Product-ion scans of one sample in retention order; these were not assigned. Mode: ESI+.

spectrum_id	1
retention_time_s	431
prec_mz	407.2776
mass/charge	Intensity
407.2794	1.00
405.2615	0.46
364.0132	0.13
387.2260	0.13
389.0793	0.13
405.6960	0.13
172.9915	0.13
199.1462	0.12
177.0495	0.11
358.2389	0.10
307.0154	0.09
333.0779	0.09
350.1752	0.09
105.0672	0.09
115.0699	0.09
365.1670	0.09
233.0467	0.08
255.2759	0.08
265.0998	0.07
294.9662	0.07
347.1258	0.07
377.1997	0.07
300.9109	0.07
387.0458	0.07
399.9984	0.05
404.3895	0.05

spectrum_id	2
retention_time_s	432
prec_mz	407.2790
mass/charge	Intensity
407.2780	1.00
405.2624	0.61
381.1757	0.14
89.0542	0.12
174.0951	0.09
252.9725	0.09
329.8806	0.09
368.4311	0.08
277.1318	0.08
204.9312	0.07
387.8633	0.06
199.0344	0.05
197.9933	0.04
319.2074	0.04

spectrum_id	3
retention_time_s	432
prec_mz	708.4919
mass/charge	Intensity
708.4956	1.00
691.4658	0.29
233.1938	0.24
133.0812	0.23
536.2897	0.14
121.0584	0.13
650.7500	0.13
475.1126	0.12
235.1389	0.10
207.1454	0.09
322.2484	0.09
335.1440	0.09
509.4946	0.09
693.4603	0.09
253.1436	0.09
543.1104	0.09
608.9819	0.08
623.1034	0.08
612.8143	0.08
209.1147	0.07
444.7901	0.07
555.1219	0.07
706.4623	0.07
233.0082	0.07
520.8015	0.07
277.2145	0.07
398.8671	0.07
573.0965	0.07
598.7607	0.07
689.4279	0.07
694.6233	0.07
599.1766	0.06
602.1271	0.06
692.4578	0.06
705.4323	0.06
338.1086	0.05

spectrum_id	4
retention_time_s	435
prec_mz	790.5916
mass/charge	Intensity
117.0901	1.00
175.1125	0.93
676.8705	0.77
175.1582	0.75
175.1308	0.68
233.1880	0.68
99.0689	0.64
161.1223	0.59
436.2813	0.59
667.7987	0.59
705.3550	0.59
669.8035	0.57
773.5229	0.57
787.4954	0.55
583.0875	0.50
603.0126	0.50
217.0796	0.48
619.9278	0.48
408.1949	0.45
473.3141	0.45
469.7807	0.43
515.8387	0.43
288.1122	0.41
496.2204	0.41
375.2162	0.39
488.8480	0.39
523.3889	0.39
689.4016	0.39
632.7375	0.36
639.1749	0.36
662.0369	0.36
663.3380	0.36
753.3940	0.36
555.3671	0.34
775.5435	0.34
788.4880	0.34

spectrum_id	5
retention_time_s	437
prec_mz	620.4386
mass/charge	Intensity
620.4415	1.00
603.4113	0.30
604.4178	0.14
617.3638	0.10
121.0612	0.09
232.1315	0.09
471.3300	0.08
279.2235	0.08
223.1238	0.07
526.5166	0.07
197.1074	0.07
455.9909	0.07
576.0239	0.07
113.1352	0.06
496.9488	0.06
178.1126	0.06
321.2280	0.06
89.0544	0.05
342.9243	0.05
399.1478	0.05
135.1153	0.05
459.2419	0.05
524.9601	0.05
529.3122	0.05
319.2257	0.05
545.0277	0.05
580.3422	0.05
450.9565	0.04
149.0483	0.04
361.2000	0.04
610.5139	0.04
148.0833	0.04
244.0679	0.04
322.2481	0.04
427.3107	0.04
298.9748	0.04

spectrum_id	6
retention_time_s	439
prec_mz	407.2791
mass/charge	Intensity
405.2608	1.00
407.2844	0.80
323.1017	0.15
375.0770	0.15
176.9884	0.14
309.8965	0.14
158.0973	0.12
405.4802	0.12
187.1166	0.11
348.0165	0.11
236.8972	0.10
251.0916	0.10
286.2784	0.10
399.9302	0.09
274.1333	0.09
365.0392	0.09
281.1120	0.08
405.1750	0.08
156.9330	0.07
405.1106	0.06

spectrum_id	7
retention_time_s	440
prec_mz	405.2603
mass/charge	Intensity
405.2657	1.00
331.1301	0.13
188.1000	0.10
364.2472	0.10
388.8733	0.10
392.1421	0.09
235.0019	0.09
342.8902	0.09
342.9969	0.08
102.9942	0.08
293.1745	0.08
355.8326	0.08
217.1301	0.07
237.0779	0.07
383.2563	0.07
319.1328	0.05
328.9306	0.05
357.0462	0.05

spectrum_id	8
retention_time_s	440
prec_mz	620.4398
mass/charge	Intensity
620.4417	1.00
603.4079	0.30
89.0564	0.19
277.2162	0.18
604.4133	0.17
233.1882	0.15
163.1114	0.12
603.4863	0.09
177.1155	0.08
214.0016	0.07
265.1688	0.07
278.2291	0.07
512.1309	0.06
236.1356	0.05
266.1649	0.05
332.2961	0.05
523.2573	0.05
617.3510	0.05
131.0672	0.05
304.8483	0.05
380.9437	0.05
600.4716	0.05
603.5554	0.05
329.0991	0.05
147.0810	0.04
279.1469	0.04
360.8772	0.04
372.9394	0.04
420.9011	0.04
618.4300	0.04
149.0970	0.04
291.9438	0.04
320.0336	0.04
381.0277	0.04
539.6736	0.04
559.3869	0.04

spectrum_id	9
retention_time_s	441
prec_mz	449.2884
mass/charge	Intensity
449.2909	1.00
287.0650	0.10
374.9922	0.09
228.8990	0.08
133.0956	0.07
384.7214	0.07
431.2697	0.07
447.2990	0.07
130.9971	0.06
447.2177	0.06
223.0650	0.06
324.1952	0.05
273.1475	0.05
139.0350	0.05
226.0431	0.05
293.0496	0.04
447.2632	0.04
300.9323	0.04
336.1834	0.04
146.9984	0.03

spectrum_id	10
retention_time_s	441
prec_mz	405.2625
mass/charge	Intensity
405.2674	1.00
107.0716	0.15
243.0848	0.14
320.9948	0.10
281.1130	0.09
177.0436	0.08
293.1200	0.05
315.0380	0.04
396.8976	0.04
133.0124	0.04

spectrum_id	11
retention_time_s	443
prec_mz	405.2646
mass/charge	Intensity
405.2611	1.00
403.1344	0.10
322.9416	0.10
190.9874	0.09
257.0793	0.09
196.0892	0.09
302.0776	0.08
300.0914	0.08
293.0904	0.07
289.0437	0.07
299.1428	0.07
388.0705	0.07
369.2473	0.06
293.1353	0.06
249.1420	0.06
131.0029	0.05
329.9059	0.05
359.0389	0.04
214.9040	0.04
279.9306	0.04
383.0070	0.04
367.1581	0.03

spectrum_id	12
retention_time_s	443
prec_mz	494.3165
mass/charge	Intensity
494.3150	1.00
432.7682	0.18
430.7507	0.16
436.2173	0.15
310.1931	0.14
95.0821	0.14
442.5393	0.14
310.9392	0.13
232.0999	0.12
213.0555	0.12
376.8213	0.12
123.0735	0.11
455.5073	0.11
121.0635	0.11
401.2215	0.11
474.1451	0.11
492.1096	0.11
264.9234	0.10
258.9970	0.09
397.2386	0.09
222.9050	0.08
376.9870	0.08
381.1879	0.08
204.0977	0.07
281.9499	0.07
327.1857	0.07
477.4729	0.06

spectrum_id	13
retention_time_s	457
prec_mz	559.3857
mass/charge	Intensity
559.3884	1.00
277.2178	0.64
447.2654	0.58
133.0822	0.56
89.0553	0.34
177.1110	0.22
233.1938	0.19
175.1015	0.16
321.2473	0.16
165.0899	0.13
221.1368	0.13
209.1179	0.12
121.0636	0.11
131.0674	0.10
278.2238	0.10
265.1592	0.10
87.0413	0.09
255.1514	0.09
147.0826	0.08
275.2031	0.08
134.0944	0.08
148.0859	0.07
515.3673	0.07
409.2927	0.07
322.2447	0.06
448.2723	0.06
113.1287	0.06
253.1433	0.06
234.1957	0.05
309.1852	0.05
149.1093	0.05
537.3162	0.05
122.0590	0.05
400.8335	0.05
259.2134	0.05
539.2280	0.05

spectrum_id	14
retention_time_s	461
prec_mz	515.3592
mass/charge	Intensity
515.3626	1.00
133.0842	0.69
403.2358	0.52
121.0623	0.38
89.0563	0.33
147.0805	0.31
277.2149	0.28
233.1868	0.20
165.0860	0.20
177.1068	0.18
163.1124	0.18
404.2286	0.17
221.1415	0.16
173.0997	0.14
304.2066	0.11
505.7656	0.11
177.1351	0.11
298.9655	0.11
149.1292	0.11
202.9624	0.11
363.1663	0.11
312.2847	0.10
341.2109	0.10
278.2138	0.10
90.0566	0.10
123.0939	0.10
133.0598	0.10
122.0634	0.09
234.1562	0.09
227.1255	0.09
359.1969	0.09
87.0411	0.08
247.0848	0.08
420.1842	0.08
259.2260	0.08
437.1232	0.08

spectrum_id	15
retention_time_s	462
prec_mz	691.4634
mass/charge	Intensity
691.4677	1.00
133.0820	0.87
233.1905	0.59
89.0531	0.53
644.2101	0.48
277.2186	0.45
234.1906	0.31
579.3395	0.29
163.1078	0.27
643.2098	0.27
121.0614	0.22
321.2301	0.22
365.2737	0.22
211.1366	0.18
278.2264	0.18
265.1845	0.16
239.1503	0.15
265.1672	0.14
428.2754	0.14
147.0625	0.14
275.2367	0.14
595.4015	0.14
689.4234	0.14
299.1977	0.13
322.2606	0.12
603.2621	0.12
147.0793	0.12
165.0866	0.12
221.1395	0.12
123.0478	0.12
234.2261	0.12
527.1965	0.12
625.3776	0.12
88.0480	0.11
107.0663	0.11
328.2177	0.11

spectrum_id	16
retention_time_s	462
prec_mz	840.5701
mass/charge	Intensity
840.5745	1.00
233.1913	0.11
277.2151	0.10
823.5396	0.09
89.0545	0.07
177.1236	0.06
133.0879	0.06
825.5565	0.05
87.0390	0.05
165.0900	0.04
824.5488	0.04
216.0949	0.04
321.2460	0.04
319.2329	0.03
234.1925	0.03
278.2237	0.03
584.7535	0.03
175.0900	0.03
173.1051	0.03
353.2232	0.03
331.1763	0.02
365.2671	0.02
207.0986	0.02
507.3635	0.02
825.6949	0.02
119.0464	0.02
131.0668	0.02
132.0711	0.02
480.7712	0.02
530.9093	0.02
221.1380	0.02
265.1440	0.02
435.3219	0.02
149.0963	0.02
333.1348	0.02
402.0141	0.02

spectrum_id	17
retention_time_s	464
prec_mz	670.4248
mass/charge	Intensity
670.4233	1.00
667.4619	0.05
597.3265	0.04
259.1173	0.04
262.0954	0.04
127.0339	0.03
296.0975	0.03
391.1946	0.03
271.1548	0.03
133.0847	0.03
188.0693	0.02
243.1162	0.02
419.2223	0.02
171.0695	0.02
474.1000	0.02
290.1468	0.02
250.0644	0.02
215.0680	0.02
347.1714	0.02
463.2491	0.02

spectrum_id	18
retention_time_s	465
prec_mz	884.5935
mass/charge	Intensity
884.5968	1.00
233.1885	0.26
277.2170	0.16
133.0892	0.11
121.0639	0.10
87.0391	0.09
89.0556	0.09
255.1636	0.09
255.0580	0.09
259.2060	0.09
260.1251	0.08
867.5626	0.08
277.2478	0.08
868.5529	0.08
159.1144	0.08
278.2232	0.08
238.1569	0.07
381.1922	0.07
433.0098	0.07
551.2947	0.07
524.4671	0.07
277.0784	0.06
315.0034	0.06
135.1077	0.06
246.1028	0.06
868.5055	0.06
234.2009	0.05
379.9196	0.05
454.8113	0.05
738.8582	0.05
823.5417	0.05
880.5469	0.05
327.1076	0.05
721.2490	0.05
779.2650	0.05
800.9343	0.05

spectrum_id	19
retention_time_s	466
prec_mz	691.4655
mass/charge	Intensity
691.4697	1.00
133.0827	0.55
233.1883	0.43
177.1103	0.22
89.0544	0.19
277.2204	0.18
255.1562	0.15
321.2441	0.15
178.1168	0.14
278.2232	0.13
322.2458	0.13
119.0879	0.12
579.3263	0.12
87.0421	0.11
376.0454	0.11
580.3753	0.09
131.0649	0.09
353.2127	0.09
233.1445	0.08
129.0707	0.08
298.1768	0.08
371.2099	0.08
671.1711	0.08
147.0823	0.07
313.1311	0.07
541.3810	0.07
642.3593	0.07
175.1030	0.07
221.1470	0.07
303.2312	0.07
327.2020	0.07
410.3070	0.07
222.1431	0.07
361.2411	0.07
453.3198	0.07
538.2694	0.07

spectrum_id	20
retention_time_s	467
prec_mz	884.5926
mass/charge	Intensity
89.0551	1.00
133.0836	0.80
233.1841	0.48
277.2108	0.35
255.1705	0.31
867.5670	0.31
247.1375	0.23
149.0952	0.21
754.9953	0.21
133.9692	0.20
268.9582	0.20
759.4301	0.20
809.6346	0.20
680.9156	0.19
135.0800	0.18
175.0964	0.18
221.1346	0.18
757.4586	0.18
776.7813	0.18
791.8851	0.18
868.5621	0.17
163.1114	0.17
562.8342	0.17
748.8091	0.17
167.8910	0.16
304.1412	0.16
127.0527	0.15
150.0681	0.15
301.1736	0.15
410.3136	0.15
782.6296	0.15
801.3815	0.15
234.1978	0.15
822.7156	0.15
90.0592	0.14
204.1281	0.14

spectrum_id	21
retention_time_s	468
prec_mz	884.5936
mass/charge	Intensity
884.5922	1.00
233.1881	0.33
89.0544	0.18
277.2169	0.14
867.5658	0.11
133.0825	0.11
265.1704	0.08
850.8919	0.08
868.5632	0.08
713.4433	0.08
222.1451	0.07
585.4437	0.07
639.3621	0.07
135.0930	0.06
177.1081	0.06
694.7637	0.06
873.1157	0.06
87.0419	0.06
97.0617	0.06
259.2005	0.06
344.9981	0.06
462.8254	0.06
763.7994	0.06
441.2271	0.05
553.3159	0.05
686.3809	0.05
702.3141	0.05
177.0479	0.05
198.9876	0.05
360.1927	0.05
201.1062	0.05
234.1965	0.05
279.2100	0.05
494.8059	0.05
624.0526	0.05
691.6826	0.05

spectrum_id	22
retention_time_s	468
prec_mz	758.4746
mass/charge	Intensity
758.4750	1.00
754.5264	0.05
685.3730	0.04
199.0919	0.04
755.4844	0.04
507.3154	0.04
347.1666	0.04
755.5349	0.04
287.1464	0.04
233.0680	0.03
306.0191	0.03
331.1720	0.03
645.3619	0.03
89.0614	0.03
699.4003	0.03
216.0941	0.03
447.2584	0.03
171.0642	0.02
395.1274	0.02
243.1182	0.02
234.1943	0.02
508.3004	0.02
670.8262	0.02
246.1099	0.02
484.8755	0.02
686.3832	0.02
93.0633	0.02
737.5099	0.02
127.0464	0.02
285.0383	0.02
334.1466	0.02
232.0918	0.02
271.1500	0.02
755.7150	0.02
255.1571	0.02
419.2415	0.02

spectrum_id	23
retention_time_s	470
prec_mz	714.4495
mass/charge	Intensity
714.4489	1.00
641.3501	0.05
693.4699	0.05
199.0937	0.04
479.2456	0.03
609.9900	0.02
101.0575	0.02
297.1421	0.02
655.8240	0.02
712.7847	0.02
435.1822	0.02
647.4122	0.02
676.4454	0.02
705.3237	0.02
227.1385	0.02
491.2897	0.02
271.1487	0.02
282.8830	0.02
216.0967	0.02
294.9681	0.02
463.2473	0.02
183.0991	0.02
213.0762	0.02
232.1248	0.02
249.0781	0.02
262.9937	0.02
317.1647	0.02
347.1584	0.02
440.9749	0.02
711.4695	0.02
712.1507	0.02
712.5225	0.02
177.1128	0.02
259.1186	0.02
316.1581	0.02
135.0852	0.02

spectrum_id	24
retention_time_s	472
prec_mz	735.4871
mass/charge	Intensity
735.4943	1.00
175.0954	0.62
221.1402	0.36
177.1079	0.35
277.2083	0.30
321.2491	0.26
624.3656	0.25
265.1695	0.24
165.0925	0.23
353.2372	0.23
147.0807	0.21
89.0570	0.20
133.0840	0.18
475.3112	0.18
121.0553	0.17
626.3857	0.17
361.2298	0.16
178.1105	0.15
491.2892	0.15
303.2394	0.15
233.1892	0.14
234.1921	0.14
135.0839	0.14
235.1953	0.14
732.4213	0.13
238.1353	0.13
310.1975	0.13
397.2596	0.12
153.0824	0.12
279.1570	0.12
441.6776	0.12
664.9418	0.12
692.4470	0.12
632.8335	0.11
733.3596	0.11
733.5409	0.11

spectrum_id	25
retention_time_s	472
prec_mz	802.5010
mass/charge	Intensity
802.5016	1.00
798.5651	0.08
215.0909	0.05
768.7281	0.04
199.0949	0.04
595.3199	0.04
277.2157	0.04
595.4480	0.04
173.0519	0.03
110.0692	0.03
554.3065	0.03
573.8218	0.03
243.1185	0.03
479.2279	0.03
625.4688	0.03
232.1012	0.03
296.8380	0.03
327.9200	0.03
645.3991	0.03
391.0547	0.02
440.1176	0.02
325.1177	0.02
188.0710	0.02
276.1186	0.02
529.1814	0.02
799.2055	0.02
155.0607	0.02
258.2033	0.02
310.2532	0.02
625.9719	0.02
781.0486	0.02
781.5424	0.02
133.0806	0.02
265.9583	0.02
290.1246	0.02
306.1352	0.02

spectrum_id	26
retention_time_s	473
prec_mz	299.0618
mass/charge	Intensity
299.0616	1.00
284.0329	0.22
283.0385	0.14
192.8924	0.10
246.9576	0.09
282.2893	0.09
155.0676	0.09
142.9350	0.08
281.0269	0.08
214.9524	0.08
163.0022	0.08
207.0556	0.08
223.0251	0.08
282.0558	0.08
209.0114	0.07
251.0853	0.07
251.9839	0.07
277.0982	0.06
267.0174	0.05
284.7333	0.04

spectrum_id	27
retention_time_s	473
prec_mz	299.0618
mass/charge	Intensity
299.0615	1.00
283.1710	0.17
281.0514	0.16
283.1978	0.15
283.0385	0.15
223.0765	0.13
187.0624	0.12
139.0501	0.11
120.9774	0.11
266.1465	0.11
188.0133	0.10
190.9990	0.10
297.2385	0.10
267.7082	0.09
170.1066	0.08
285.0030	0.08
270.3189	0.07
225.0419	0.07
253.1637	0.07
251.9186	0.06
265.0949	0.06
204.9988	0.06
266.9956	0.05

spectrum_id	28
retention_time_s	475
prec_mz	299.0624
mass/charge	Intensity
266.9870	1.00
283.1768	0.89
299.0602	0.71
163.0233	0.60
171.0961	0.56
204.8629	0.49
192.1460	0.47
276.9451	0.47
279.2384	0.47
218.9942	0.38

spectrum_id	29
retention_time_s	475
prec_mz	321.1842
mass/charge	Intensity
321.1840	1.00
207.0570	0.18
293.1707	0.17
201.1057	0.15
275.0177	0.14
266.0189	0.13
284.0620	0.13
133.0982	0.12
251.0782	0.12
252.0739	0.12
175.1057	0.11
151.1023	0.10
246.9924	0.10
279.1310	0.10
267.0151	0.10
203.9356	0.09
277.0791	0.09

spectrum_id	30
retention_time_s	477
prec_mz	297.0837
mass/charge	Intensity
283.0312	1.00
266.9989	0.64
281.0512	0.46
269.0228	0.32
213.0096	0.25
139.0512	0.22
211.9533	0.21
226.0377	0.16
272.9847	0.16
91.0518	0.15
238.9557	0.15
275.0889	0.14
209.0304	0.13
165.9901	0.13
263.2289	0.13
207.0571	0.12
225.0428	0.11

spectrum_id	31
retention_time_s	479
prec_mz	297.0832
mass/charge	Intensity
283.0309	1.00
266.9969	0.61
225.0399	0.48
226.0418	0.34
281.0562	0.32
265.0274	0.28
268.9709	0.25
224.9837	0.24
276.9049	0.23
284.0495	0.21
181.0443	0.20
234.1225	0.19
282.1884	0.19
229.0321	0.18
134.9940	0.17
207.0350	0.16
285.0321	0.16
145.9815	0.15
238.9640	0.15
208.0490	0.14
248.9712	0.14
215.0208	0.13
279.2323	0.11
294.9614	0.10

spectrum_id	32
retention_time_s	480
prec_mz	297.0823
mass/charge	Intensity
225.0445	1.00
163.0936	0.72
254.1358	0.68
281.0569	0.66
283.0359	0.66
145.0148	0.60
239.1610	0.55
136.9291	0.53
257.1653	0.53
269.1333	0.51
295.2320	0.47
205.0349	0.45
267.0023	0.43
223.0148	0.36
257.8735	0.34
233.0667	0.30
285.0120	0.30
164.9601	0.28

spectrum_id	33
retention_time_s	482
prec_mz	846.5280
mass/charge	Intensity
846.5250	1.00
842.5638	0.15
807.9989	0.13
601.4022	0.08
841.5971	0.08
713.4299	0.07
287.1455	0.07
662.9533	0.07
843.5267	0.07
843.5767	0.07
448.8995	0.06
328.9166	0.06
595.3148	0.06
260.1325	0.06
323.8709	0.06
435.2198	0.06
759.0927	0.06
89.0555	0.06
314.0889	0.06
359.2082	0.05
127.0363	0.05
322.2521	0.05
372.2329	0.05
507.3607	0.05
688.6436	0.05
787.5333	0.05
391.2032	0.05
529.0184	0.05
551.3048	0.05
773.9792	0.05
308.0901	0.05
659.1494	0.05
779.2225	0.05
813.3370	0.05
826.5642	0.05
843.6307	0.05

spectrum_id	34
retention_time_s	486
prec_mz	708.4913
mass/charge	Intensity
708.4944	1.00
277.2163	0.14
133.0850	0.12
233.1911	0.12
691.4600	0.12
89.0566	0.07
209.1194	0.06
692.4631	0.06
177.1248	0.05
243.1261	0.04
175.0975	0.03
693.4672	0.03
235.1334	0.03
177.1087	0.03
234.1958	0.03
121.0623	0.02
131.0684	0.02
265.1569	0.02
577.9675	0.02
87.0372	0.02
91.0494	0.02
135.0758	0.02
283.1655	0.02
486.7856	0.02
278.2310	0.02
128.0606	0.02
147.0763	0.02
304.2336	0.02
525.8916	0.02
213.1081	0.02
303.1542	0.02
410.0393	0.02
195.1201	0.01
359.2259	0.01
497.3498	0.01
93.0669	0.01

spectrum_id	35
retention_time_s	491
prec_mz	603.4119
mass/charge	Intensity
603.4146	1.00
277.2129	0.27
89.0555	0.25
233.1914	0.25
133.0853	0.24
559.3762	0.21
491.2841	0.20
165.0901	0.19
177.1004	0.15
298.1019	0.13
253.1408	0.13
365.2712	0.13
87.0403	0.11
222.1350	0.08
193.1205	0.08
471.4161	0.08
508.9030	0.08
278.2231	0.08
455.2350	0.08
513.5637	0.08
149.1311	0.07
315.1913	0.07
540.2335	0.07
208.1206	0.07
298.9496	0.07
303.2293	0.07
347.2560	0.07
433.1015	0.07
575.1842	0.07
309.1952	0.07
321.2762	0.07
341.1682	0.07
402.7916	0.07
567.1733	0.07
265.1616	0.06
441.1508	0.06

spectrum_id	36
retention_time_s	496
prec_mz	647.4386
mass/charge	Intensity
647.4424	1.00
233.1916	0.99
133.0795	0.82
277.2146	0.75
321.2427	0.43
89.0551	0.38
175.0921	0.32
603.4151	0.27
205.1049	0.24
535.3135	0.23
165.0905	0.22
147.0754	0.21
255.1605	0.21
221.1434	0.19
367.2199	0.19
119.0476	0.17
177.1014	0.17
265.1634	0.16
204.9634	0.15
259.1823	0.15
462.2404	0.15
253.1443	0.15
292.8396	0.15
297.1000	0.15
349.2720	0.15
87.0414	0.14
248.1965	0.14
121.0561	0.14
305.2339	0.14
588.9634	0.14
134.0841	0.13
135.0683	0.13
217.0784	0.13
365.2425	0.13
498.7859	0.13
139.1035	0.12

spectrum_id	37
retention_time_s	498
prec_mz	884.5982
mass/charge	Intensity
884.5888	1.00
234.1888	0.32
233.1958	0.14
277.2303	0.12
557.2986	0.11
274.8795	0.10
89.0554	0.09
858.6459	0.09
789.6142	0.09
867.6074	0.09
164.1079	0.08
450.7848	0.08
113.0158	0.07
313.2474	0.07
322.8546	0.07
728.7216	0.07
345.1044	0.07
578.6772	0.07
594.7949	0.07
133.0715	0.07
541.2094	0.06
601.0378	0.06
430.9021	0.06
610.8417	0.06
816.7379	0.06
133.0826	0.06
187.0176	0.06
415.2654	0.06
503.1997	0.06
551.3078	0.06
575.2848	0.06
642.6961	0.06
694.7078	0.06
698.8453	0.06
757.0305	0.06
219.1243	0.05

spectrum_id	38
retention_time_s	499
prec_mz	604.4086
mass/charge	Intensity
604.4088	1.00
133.0830	0.16
277.2160	0.16
233.1908	0.12
177.1113	0.09
259.2047	0.05
321.2440	0.05
121.0652	0.05
491.2826	0.04
221.1395	0.04
165.0875	0.04
559.3749	0.03
89.0544	0.03
87.0370	0.03
297.1698	0.03
323.1919	0.03
394.8641	0.03
485.9453	0.03
105.0692	0.03
560.3962	0.03
166.0953	0.03
122.0631	0.03
131.0500	0.02
213.0517	0.02
422.8370	0.02
447.2571	0.02
105.0404	0.02
327.2050	0.02
403.2419	0.02
112.0809	0.02
249.1268	0.02
515.3464	0.02
267.1770	0.02
275.1985	0.02
303.2316	0.02
602.8522	0.02

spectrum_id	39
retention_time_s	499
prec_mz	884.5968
mass/charge	Intensity
884.6049	1.00
277.2169	0.20
89.0553	0.15
91.0540	0.14
259.2020	0.13
233.1903	0.13
867.5952	0.12
177.1066	0.11
855.7646	0.11
87.0408	0.10
315.2963	0.10
463.2446	0.10
665.1626	0.10
175.1015	0.09
278.2240	0.09
555.1575	0.09
771.0734	0.09
509.7871	0.09
787.4017	0.09
584.1894	0.08
113.1283	0.08
547.7888	0.08
636.6763	0.08
409.2861	0.07
479.2583	0.07
121.0593	0.07
275.2628	0.07
824.5468	0.07
80.9427	0.07
365.1439	0.07
566.8909	0.07
604.0559	0.07
732.6239	0.07
871.4730	0.07
376.1911	0.06
539.3857	0.06

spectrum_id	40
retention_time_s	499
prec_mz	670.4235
mass/charge	Intensity
670.4214	1.00
435.2168	0.07
666.4774	0.06
597.3243	0.05
667.4491	0.04
232.0941	0.04
227.1278	0.04
668.3945	0.03
347.1592	0.03
157.0685	0.03
609.4764	0.03
321.1809	0.03
652.2388	0.03
598.3303	0.03
234.0788	0.03
317.1578	0.02
155.0642	0.02
171.0664	0.02
271.1850	0.02
279.2094	0.02
262.1035	0.02
496.9977	0.02
133.0838	0.02
188.0739	0.02
235.1217	0.02
347.2221	0.02
131.0006	0.02
622.2229	0.02
127.0336	0.02
331.2094	0.02
463.2686	0.02
637.2695	0.02
122.0634	0.02
194.0886	0.02
201.0717	0.02
280.1581	0.02

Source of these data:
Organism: Citrus sinensis
MS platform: maXis 4G
Sample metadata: material: leaf; extract: ethanol (100%)
Study: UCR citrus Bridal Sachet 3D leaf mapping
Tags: citrus, orange, HLB, greening, leaf
